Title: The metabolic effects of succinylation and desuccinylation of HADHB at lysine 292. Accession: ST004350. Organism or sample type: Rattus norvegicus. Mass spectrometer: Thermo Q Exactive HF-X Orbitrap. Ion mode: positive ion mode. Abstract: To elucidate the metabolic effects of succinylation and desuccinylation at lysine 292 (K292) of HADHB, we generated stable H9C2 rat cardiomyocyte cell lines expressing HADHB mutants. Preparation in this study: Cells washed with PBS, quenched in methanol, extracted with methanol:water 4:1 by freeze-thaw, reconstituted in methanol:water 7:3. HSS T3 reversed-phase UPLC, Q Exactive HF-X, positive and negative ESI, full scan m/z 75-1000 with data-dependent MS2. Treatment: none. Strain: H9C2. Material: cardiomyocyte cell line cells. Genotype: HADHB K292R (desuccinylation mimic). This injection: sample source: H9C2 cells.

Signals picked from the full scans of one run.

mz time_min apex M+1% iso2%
186.1364 2.12 1.2e6 - -
740.3543 2.12 1.1e6 - -
106.0656 2.12 7.5e5 - -
163.1252 2.12 5.7e5 - -
148.0968 2.12 5.4e5 - -
203.1391 2.13 3.7e6 - -
336.5135 2.13 1.9e6 - -
196.1205 2.13 1.2e6 - -
578.3064 2.13 1.2e6 - -
116.0531 2.13 9.1e5 - -
346.5453 2.13 8.3e5 - -
196.0172 2.13 6.5e5 - -
516.2282 2.14 3.5e6 51 -
716.3052 2.14 2.7e6 36 -
539.2912 2.14 1.7e6 92 -
149.0308 2.14 7.0e5 - -
135.0440 2.14 6.9e5 - -
255.8132 2.15 1.6e6 - -
223.0211 2.15 9.8e5 - -
105.0339 2.15 8.4e5 - -
229.0268 2.15 7.7e5 - -
91.5052 2.15 5.8e5 - -
132.5366 2.15 5.6e5 - -
254.4856 2.17 2.4e6 - -
265.1709 2.17 2.2e6 - -
158.9864 2.17 1.3e6 - -
472.1565 2.17 1.0e6 - -
392.1473 2.17 9.7e5 - -
297.0826 2.17 8.2e5 - -
149.0162 2.17 7.7e5 - -
258.6630 2.17 6.0e5 - -
81.5212 2.18 5.7e6 - -
233.6365 2.18 3.7e6 - -
274.1762 2.18 1.5e6 - -
146.0195 2.18 1.1e6 - -
227.0604 2.18 9.8e5 - -
153.0111 2.18 9.2e5 - -
151.0756 2.18 7.0e5 - -
290.5148 2.19 2.8e6 48 -
435.2705 2.19 1.6e6 - -
169.9773 2.19 1.2e6 - -
86.0605 2.20 5.0e6 - -
134.0901 2.20 4.4e6 - -
110.5224 2.20 3.9e6 - -
270.1357 2.20 3.1e6 - -
97.9919 2.20 2.8e6 - -
146.0812 2.20 2.2e6 - -
114.0554 2.20 2.2e6 - -
133.0844 2.20 2.0e6 - -
119.0797 2.20 1.6e6 - -
162.1103 2.20 1.5e6 - -
206.0404 2.20 1.3e6 - -
94.5464 2.20 1.1e6 - -
123.0970 2.22 8.7e6 - -
174.0847 2.22 7.6e6 19 -
121.0838 2.22 6.6e6 - -
190.0840 2.22 5.2e6 - -
208.1165 2.22 2.8e6 - -
94.0736 2.22 1.9e6 - -
135.1003 2.22 1.3e6 - -
254.0922 2.22 1.3e6 - -
328.1797 2.22 1.2e6 - -
379.3052 2.22 1.2e6 - -
100.0398 2.22 1.1e6 - -
372.2084 2.22 9.9e5 - -
146.0913 2.23 3.9e6 - -
145.0840 2.23 3.0e6 - -
118.0735 2.23 2.8e6 - -
120.0765 2.23 2.4e6 - -
95.0798 2.23 2.3e6 - -
82.5377 2.23 2.3e6 - -
172.0728 2.23 2.1e6 - -
229.1549 2.23 1.5e6 - -
324.0690 2.23 1.4e6 - -
418.2445 2.23 1.4e6 - -
115.0546 2.23 1.2e6 - -
473.1686 2.23 1.1e6 - -
248.0843 2.23 1.1e6 - -
219.1745 2.23 9.8e5 - -
159.0922 2.24 6.1e6 - -
414.2178 2.24 4.0e6 - -
327.5114 2.24 3.4e6 - -
143.0730 2.24 2.3e6 - -
118.0472 2.24 1.8e6 - -
376.5517 2.24 1.8e6 74 -
611.1829 2.24 1.5e6 - -
89.0796 2.24 1.4e6 - -
126.0332 2.24 1.3e6 - -
99.0140 2.24 1.1e6 - -
144.0807 2.25 8.2e6 - -
81.5211 2.25 6.5e6 - -
132.0815 2.25 4.8e6 - -
170.0602 2.25 3.9e6 - -
130.0652 2.25 3.4e6 - -
217.4615 2.25 3.0e6 - -
227.0788 2.25 2.4e6 - -
157.0842 2.25 2.3e6 - -
119.0856 2.25 1.3e6 - -
163.1411 2.25 1.3e6 - -
520.1403 2.25 1.1e6 - -
187.0647 2.25 9.0e5 - -
536.2982 2.26 1.2e6 - -
75.0578 2.26 1.1e6 - -
251.0002 2.28 1.3e6 - -
307.5846 2.28 1.0e6 - -
89.5074 2.29 6.5e6 - -
529.0279 2.29 4.1e6 91 -
401.2520 2.29 2.2e6 - -
236.6654 2.29 1.5e6 - -
327.8451 2.29 1.4e6 - -
419.3162 2.29 1.0e6 - -
187.0951 2.29 9.7e5 - -
115.0391 2.29 6.5e5 - -
708.1042 2.30 7.0e6 136 -
529.2752 2.30 6.8e6 - -
567.4885 2.30 4.9e6 - -
86.0969 2.30 4.8e6 - -
231.1699 2.30 3.6e6 - -
112.0762 2.30 2.5e6 - -
484.7440 2.30 2.2e6 72 -
705.0269 2.30 1.7e6 - -
943.8095 2.30 1.6e6 133 -
129.0661 2.30 8.2e5 - -
244.0113 2.31 1.2e6 - -
169.9774 2.31 9.7e5 - -
139.9824 2.31 9.7e5 - -
593.1573 2.31 9.4e5 - -
157.1223 2.31 8.4e5 - -
222.6499 2.33 1.4e6 - -
153.0110 2.33 9.6e5 - -
274.0918 2.33 6.8e5 - -
91.0547 2.34 8.5e6 - -
256.1760 2.34 8.4e6 - -
141.0104 2.34 7.0e6 - -
176.0741 2.34 5.5e6 - -
117.0575 2.34 3.9e6 - -
137.0153 2.34 3.5e6 - -
241.0742 2.34 3.2e6 - -
564.2942 2.34 3.2e6 - -
273.1686 2.34 2.8e6 - -
143.0073 2.34 1.9e6 - -
165.0104 2.34 1.6e6 - -
155.0395 2.34 1.4e6 - -
619.3166 2.34 1.4e6 - -
153.0344 2.34 1.4e6 - -
110.0252 2.34 1.4e6 - -
142.0865 2.34 1.3e6 - -
394.1343 2.34 1.2e6 - -
139.0124 2.34 1.2e6 - -
369.3514 2.34 1.2e6 - -
222.0295 2.34 1.2e6 - -
178.0419 2.34 1.1e6 - -
103.0549 2.34 1.1e6 - -
124.0590 2.34 1.1e6 - -
206.9919 2.34 1.1e6 - -
124.0396 2.34 1.1e6 - -
227.0604 2.34 1.1e6 - -
106.0656 2.34 1.0e6 - -
142.9483 2.34 9.1e5 - -
112.5196 2.34 7.8e5 - -
192.1063 2.34 7.8e5 - -
175.0963 2.34 7.4e5 - -
618.8138 2.35 4.3e6 - -
591.9812 2.35 2.9e6 - -
277.1052 2.35 2.1e6 - -
320.1672 2.35 2.0e6 - -
123.0407 2.35 1.6e6 - -
98.0607 2.35 1.2e6 - -
145.1221 2.35 1.1e6 - -
149.0163 2.35 9.7e5 - -
111.0919 2.35 9.3e5 - -
184.0835 2.35 8.5e5 - -
371.1008 2.35 8.0e5 - -
105.0339 2.35 5.5e5 - -
618.5651 2.36 3.4e6 93 -
293.1833 2.36 2.2e6 - -
561.5337 2.36 1.7e6 - -
353.1997 2.36 1.2e6 - -
495.2788 2.36 1.1e6 - -
158.0127 2.36 1.0e6 - -
494.7143 2.38 2.4e6 52 -
362.6895 2.38 1.4e6 - -
205.0092 2.38 1.4e6 - -
155.0704 2.38 9.5e5 - -
167.9988 2.38 7.5e5 - -
187.0373 2.38 7.3e5 - -
513.9376 2.39 2.0e6 89 -
676.3321 2.39 1.1e6 - -
650.8220 2.39 1.1e6 89 -
676.5870 2.39 1.0e6 - -
381.8623 2.39 1.0e6 - -
95.0609 2.39 8.1e5 - -
244.6580 2.39 7.2e5 - -
229.0268 2.39 5.6e5 - -
526.4758 2.39 5.2e5 - -
261.1445 2.40 2.8e6 - -
343.5404 2.40 1.7e6 - -
497.2758 2.40 1.6e6 60 -
271.1568 2.40 1.5e6 - -
271.4921 2.40 1.3e6 - -
651.0716 2.40 1.0e6 - -
292.2558 2.40 8.2e5 - -
217.0479 2.40 7.1e5 - -
314.5226 2.40 7.1e5 - -
98.0139 2.40 6.1e5 - -
549.9665 2.40 6.0e5 - -
592.9867 2.40 5.9e5 - -
133.0858 2.40 5.8e5 - -
219.0798 2.41 2.6e6 - -
350.2110 2.41 1.1e6 - -
333.5457 2.41 1.1e6 - -
362.9416 2.41 1.1e6 - -
363.1916 2.41 8.7e5 - -
197.1283 2.41 5.4e5 - -
355.0418 2.43 1.5e6 - -
451.2000 2.43 1.0e6 - -
266.8418 2.43 9.3e5 - -
459.2440 2.43 7.0e5 - -
141.0311 2.43 6.9e5 - -
80.9486 2.43 6.6e5 - -
134.0448 2.43 5.6e5 - -
100.5105 2.43 5.5e5 - -
241.0498 2.43 5.5e5 - -
901.3930 2.44 2.5e6 39 -
260.1520 2.44 1.6e6 35 -
395.2082 2.44 1.5e6 - -
483.9928 2.44 6.9e5 - -
154.0345 2.44 5.7e5 - -
549.9734 2.44 5.7e5 - -
376.8804 2.44 5.4e5 - -
88.0479 2.44 5.0e5 - -
241.1725 2.45 2.4e6 - -
571.3028 2.45 1.9e6 71 -
221.5767 2.45 1.4e6 - -
218.9847 2.45 1.3e6 - -
275.1600 2.45 1.3e6 - -
231.1208 2.45 9.7e5 - -
295.0945 2.45 9.2e5 - -
442.1461 2.45 8.8e5 - -
307.6982 2.45 7.7e5 - -
164.0301 2.45 7.4e5 - -
115.9646 2.45 6.7e5 - -
127.0871 2.45 5.3e5 - -
111.5190 2.46 9.0e5 - -
428.0664 2.48 1.4e6 - -
267.1345 2.48 9.5e5 - -
135.1018 2.48 7.6e5 - -
182.0320 2.48 6.5e5 - -
288.1641 2.49 5.4e6 27 -
217.1542 2.49 2.6e6 - -
313.1643 2.49 9.0e5 - -
100.0399 2.49 7.8e5 - -
379.5426 2.49 7.7e5 - -
590.7068 2.49 7.0e5 - -
83.0552 2.49 6.6e5 - -
88.5096 2.49 5.9e5 - -
139.4970 2.49 5.7e5 - -
171.0634 2.49 5.6e5 - -
255.2321 2.49 5.4e5 - -
245.1866 2.50 8.4e5 - -
431.2231 2.50 7.2e5 - -
116.1075 2.50 6.9e5 - -
186.0760 2.50 6.8e5 - -
405.0093 2.50 6.6e5 - -
129.0662 2.50 5.7e5 - -
241.2162 2.50 5.1e5 - -
224.0919 2.50 5.0e5 - -
84.0812 2.51 8.7e6 - -
237.1233 2.51 2.3e6 - -
291.1459 2.51 2.2e6 32 -
295.1718 2.51 1.2e6 - -
365.2095 2.51 1.1e6 - -
368.8653 2.51 1.0e6 95 -
251.0472 2.51 8.7e5 - -
138.0549 2.51 8.6e5 - -
367.1979 2.51 8.3e5 - -
684.1982 2.51 7.7e5 - -
332.7097 2.51 7.4e5 - -
352.1232 2.51 6.3e5 - -
215.1266 2.51 6.0e5 - -
109.0765 2.51 5.6e5 - -
299.6997 2.53 2.3e6 - -
407.2283 2.53 2.2e6 - -
495.2223 2.53 1.1e6 - -
348.0707 2.53 1.1e6 - -
313.0253 2.53 1.0e6 - -
338.2173 2.53 8.5e5 - -
659.3352 2.53 7.7e5 92 -
229.1437 2.53 7.0e5 - -
239.0895 2.53 6.8e5 - -
208.9910 2.53 6.7e5 - -
161.0963 2.53 6.3e5 - -
223.0963 2.53 6.0e5 - -
101.0716 2.54 7.3e5 - -
101.0967 2.54 6.0e5 - -
97.0766 2.54 6.0e5 - -
314.7053 2.55 1.7e6 - -
83.0651 2.55 1.2e6 - -
786.1681 2.55 7.9e5 - -
89.0088 2.55 7.5e5 - -
196.0687 2.55 5.1e5 - -
330.8409 2.56 1.1e6 - -
411.2264 2.56 8.4e5 - -
466.2329 2.56 8.2e5 - -
521.1350 2.56 6.5e5 - -
299.0616 2.56 6.2e5 - -
90.0748 2.56 5.8e5 - -
281.1642 2.56 5.1e5 - -
135.0441 2.56 5.0e5 - -
175.0342 2.58 8.3e5 - -
201.1107 2.58 7.3e5 - -
138.4954 2.58 6.2e5 - -
374.2180 2.59 2.2e6 - -
83.0862 2.59 8.0e5 - -
390.1703 2.59 6.5e5 - -
372.2183 2.59 6.2e5 - -
321.9880 2.59 5.6e5 - -
267.0427 2.59 5.2e5 - -
491.2528 2.60 1.6e6 77 -
321.1313 2.60 1.4e6 - -
497.5157 2.60 7.9e5 - -
447.3464 2.60 6.8e5 - -
373.9643 2.62 2.4e6 46 -
510.4483 2.62 1.4e6 - -
237.1298 2.62 1.3e6 - -
504.2835 2.62 1.1e6 54 -
85.0848 2.62 6.4e5 - -
215.0892 2.62 6.4e5 - -
402.2341 2.62 5.9e5 - -
98.0970 2.62 5.6e5 - -
120.0812 2.63 4.8e6 - -
121.0649 2.63 1.1e6 - -
201.1477 2.63 1.0e6 - -
400.1236 2.63 8.3e5 - -
513.7873 2.63 8.1e5 - -
487.7672 2.63 8.0e5 - -
238.0275 2.63 7.8e5 - -
478.2672 2.63 6.9e5 - -
163.0752 2.63 6.6e5 - -
103.0549 2.63 5.7e5 - -
113.0713 2.63 5.6e5 - -
152.0707 2.63 5.1e5 - -
213.1430 2.64 3.1e6 29 -
510.2498 2.64 2.2e6 - -
510.0507 2.64 1.7e6 - -
406.4491 2.64 1.1e6 - -
247.6532 2.64 8.8e5 - -
236.9569 2.64 7.4e5 - -
540.9276 2.64 6.7e5 - -
241.0499 2.64 6.0e5 - -
579.5997 2.64 5.9e5 - -
319.2113 2.65 1.8e6 - -
436.1451 2.65 1.5e6 - -
406.1983 2.65 1.2e6 - -
152.9949 2.65 1.2e6 - -
402.7304 2.65 7.2e5 - -
274.0919 2.65 6.9e5 - -
431.4510 2.66 1.1e6 - -
403.2351 2.66 1.0e6 - -
431.2003 2.66 9.2e5 - -
209.1387 2.66 8.5e5 - -
132.5314 2.66 6.5e5 - -
141.0914 2.68 3.0e6 - -
268.8260 2.68 2.2e6 53 -
246.1704 2.68 1.9e6 - -
181.0837 2.68 1.7e6 - -
621.9390 2.68 7.2e5 - -
281.8420 2.68 7.2e5 - -
149.0962 2.68 7.1e5 - -
98.0142 2.68 6.2e5 - -
519.2755 2.68 5.7e5 - -
568.3239 2.69 3.5e6 67 -
297.0830 2.69 1.7e6 - -
341.2041 2.69 1.7e6 66 -
153.1390 2.69 1.4e6 - -
760.3883 2.69 1.4e6 135 -
231.6391 2.69 1.2e6 - -
448.2566 2.69 1.1e6 - -
261.6408 2.69 9.7e5 - -
291.6529 2.69 7.0e5 - -
218.9433 2.69 5.2e5 - -
99.0141 2.69 5.0e5 - -
508.2937 2.70 1.3e6 98 -
343.2191 2.70 1.2e6 - -
285.2039 2.70 1.2e6 - -
579.3006 2.70 1.1e6 - -
284.8295 2.70 1.0e6 - -
83.0666 2.70 8.9e5 - -
623.6909 2.70 8.5e5 - -
279.4948 2.70 6.8e5 - -
97.5149 2.70 5.7e5 - -
469.9929 2.72 3.5e6 39 -
312.8585 2.72 1.6e6 - -
318.2019 2.72 1.3e6 - -
389.0705 2.72 6.6e5 - -
220.1179 2.72 6.6e5 - -
180.0446 2.72 5.1e5 - -
469.7424 2.73 4.3e6 50 -
221.1226 2.73 3.3e6 - -
375.9947 2.73 2.6e6 - -
